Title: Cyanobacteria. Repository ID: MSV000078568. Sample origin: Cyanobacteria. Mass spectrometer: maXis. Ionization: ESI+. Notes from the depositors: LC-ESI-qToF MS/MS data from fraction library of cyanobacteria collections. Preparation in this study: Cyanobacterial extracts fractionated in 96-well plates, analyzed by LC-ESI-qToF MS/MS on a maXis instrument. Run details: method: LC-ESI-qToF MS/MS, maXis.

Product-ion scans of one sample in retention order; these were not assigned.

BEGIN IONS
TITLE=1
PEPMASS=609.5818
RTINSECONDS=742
331.1900 999
158.9643 284
607.4730 281
607.6164 260
282.3149 257
336.9234 185
325.2883 178
606.3632 171
474.9274 164
577.3815 161
586.5278 161
243.9376 157
331.6982 157
546.4032 157
282.2632 154
294.9318 154
582.9808 154
591.6287 154
END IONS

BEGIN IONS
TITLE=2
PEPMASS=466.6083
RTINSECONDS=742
226.9503 999
158.9642 663
242.2805 536
360.1808 536
280.9945 526
352.8081 484
312.3148 473
243.2884 463
440.8544 431
219.1465 421
464.5120 421
307.7801 410
456.3113 410
362.9396 379
END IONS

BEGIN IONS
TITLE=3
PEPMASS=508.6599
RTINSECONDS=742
256.2612 999
252.9215 749
439.1480 749
506.5736 710
407.3544 670
505.5499 670
336.7959 592
505.6081 592
505.4116 578
228.0955 565
505.4943 552
270.3195 539
483.1515 526
256.3004 513
411.4700 513
468.9780 500
226.9520 486
257.2608 486
END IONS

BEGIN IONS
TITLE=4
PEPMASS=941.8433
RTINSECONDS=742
226.9512 999
294.9342 339
634.8762 312
158.9629 291
882.6832 248
330.1690 227
880.6628 224
702.8675 191
362.9278 185
174.9595 166
446.9066 166
283.1539 160
302.1818 157
846.6361 151
832.6454 148
906.9444 148
862.7648 145
243.9438 142
END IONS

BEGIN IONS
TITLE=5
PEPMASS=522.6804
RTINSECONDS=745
520.5538 999
270.3139 864
271.3219 488
464.5157 464
270.2799 417
498.9026 341
472.1065 335
181.9510 300
430.3977 294
465.8741 294
517.9519 294
348.9484 288
296.2962 270
388.8612 270
134.1559 264
341.3649 264
513.9871 264
417.0588 258
END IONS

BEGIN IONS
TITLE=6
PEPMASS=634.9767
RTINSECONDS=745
362.9265 999
430.9138 758
226.9514 716
633.4100 295
158.9616 275
227.9548 145
294.9412 130
325.2047 125
363.9282 111
388.3354 96
536.5983 94
359.2322 91
170.0214 86
632.5592 86
632.4487 84
256.1563 83
105.1156 79
566.8989 79
END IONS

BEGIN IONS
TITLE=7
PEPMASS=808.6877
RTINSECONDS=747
146.1318 999
226.9770 353
362.9643 231
430.9579 158
498.9523 122
148.1377 96
158.9781 94
344.3082 92
472.9828 85
566.9479 83
164.9562 82
457.2300 82
265.9845 80
221.2592 78
336.9687 78
488.9231 78
527.9476 78
365.2513 76
END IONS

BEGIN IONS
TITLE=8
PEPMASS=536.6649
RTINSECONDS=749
284.2911 999
285.3055 787
183.2032 772
489.8592 772
465.8028 757
491.2478 742
401.9301 697
403.0681 681
351.8225 666
250.9607 651
347.2458 636
472.0087 636
254.8727 621
265.9525 621
336.9328 621
493.0094 621
533.3374 605
333.9428 590
END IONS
